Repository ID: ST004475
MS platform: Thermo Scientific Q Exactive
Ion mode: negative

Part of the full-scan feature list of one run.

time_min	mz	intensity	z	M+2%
1.92	328.169	1.8e5	-	-
1.92	225.008	1.7e5	-	-
1.92	303.233	1.6e5	-	-
1.92	139.998	1.6e5	-	-
1.92	473.216	1.5e5	-	-
1.92	97.066	1.5e5	-	-
1.92	236.096	1.4e5	-	-
1.92	471.237	1.3e5	-	-
1.92	142.991	1.2e5	-	-
1.92	196.011	1.2e5	-	-
1.92	165.041	1.0e5	-	-
1.92	339.200	9.1e4	-	-
1.92	141.995	7.5e4	-	-
1.92	213.186	6.2e4	-	-
1.92	379.198	5.7e4	-	-
1.93	399.179	3.3e5	-	-
1.93	273.135	3.3e5	-	-
1.93	157.123	3.2e5	-	-
1.93	602.346	3.2e5	1	-
1.93	840.575	3.1e5	1	-
1.93	558.333	3.1e5	-	-
1.93	95.025	2.9e5	-	-
1.93	393.278	2.7e5	-	-
1.93	816.531	2.4e5	1	32
1.93	123.057	2.4e5	-	-
1.93	578.302	2.3e5	-	-
1.93	430.390	2.3e5	-	-
1.93	413.195	2.3e5	-	-
1.93	129.020	2.2e5	-	-
1.93	243.197	2.1e5	-	-
1.93	353.138	2.1e5	-	-
1.93	411.179	2.1e5	-	-
1.93	415.174	2.1e5	-	-
1.93	381.169	2.0e5	-	-
1.93	578.346	2.0e5	-	-
1.93	397.164	2.0e5	-	-
1.93	253.145	2.0e5	-	-
1.93	299.259	2.0e5	-	-
1.93	480.310	2.0e5	-	-
1.93	333.192	1.9e5	-	-
